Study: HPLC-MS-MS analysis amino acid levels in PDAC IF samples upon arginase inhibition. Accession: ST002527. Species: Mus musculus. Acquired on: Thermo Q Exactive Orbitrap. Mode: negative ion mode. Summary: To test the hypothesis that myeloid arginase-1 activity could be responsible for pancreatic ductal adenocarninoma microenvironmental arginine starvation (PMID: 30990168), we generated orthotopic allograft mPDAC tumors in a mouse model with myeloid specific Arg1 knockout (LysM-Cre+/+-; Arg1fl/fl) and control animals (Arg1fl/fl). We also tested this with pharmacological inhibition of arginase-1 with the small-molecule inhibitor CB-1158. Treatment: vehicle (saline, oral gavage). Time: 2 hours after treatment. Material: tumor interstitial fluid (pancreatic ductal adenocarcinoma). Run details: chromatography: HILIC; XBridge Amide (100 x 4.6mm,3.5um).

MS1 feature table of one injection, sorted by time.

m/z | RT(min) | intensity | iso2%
282.0455 | 7.53 | 7.2e4 | -
183.0066 | 7.53 | 6.9e4 | -
121.0392 | 7.53 | 6.7e4 | -
255.1086 | 7.53 | 6.6e4 | -
88.8210 | 7.53 | 6.4e4 | -
253.0307 | 7.53 | 5.2e4 | -
154.1088 | 7.53 | 4.7e4 | -
194.9555 | 7.53 | 4.6e4 | -
232.9249 | 7.53 | 3.8e4 | -
252.0346 | 7.55 | 3.4e5 | -
230.0467 | 7.55 | 3.4e5 | -
369.1343 | 7.55 | 3.4e5 | -
87.0454 | 7.55 | 3.3e5 | -
246.0206 | 7.55 | 2.5e5 | -
340.1253 | 7.55 | 2.3e5 | -
328.0743 | 7.55 | 2.0e5 | -
292.0924 | 7.55 | 1.9e5 | -
346.0849 | 7.55 | 1.6e5 | -
165.0771 | 7.55 | 1.5e5 | -
322.0605 | 7.55 | 1.5e5 | -
312.0470 | 7.55 | 1.4e5 | -
217.0830 | 7.55 | 1.4e5 | -
238.0189 | 7.55 | 1.3e5 | -
250.0455 | 7.55 | 1.3e5 | -
212.0162 | 7.55 | 1.1e5 | -
286.0799 | 7.55 | 1.0e5 | -
100.0404 | 7.55 | 1.0e5 | -
112.9880 | 7.55 | 9.7e4 | -
232.0051 | 7.55 | 9.3e4 | -
134.9436 | 7.55 | 9.2e4 | -
206.0024 | 7.55 | 9.0e4 | -
136.8631 | 7.55 | 7.9e4 | -
306.0331 | 7.55 | 7.6e4 | -
340.0712 | 7.55 | 6.8e4 | -
244.0315 | 7.55 | 6.4e4 | -
149.0408 | 7.55 | 5.8e4 | -
83.0142 | 7.55 | 5.6e4 | -
174.0411 | 7.55 | 4.5e4 | -
282.0547 | 7.55 | 4.4e4 | -
176.8434 | 7.55 | 4.4e4 | -
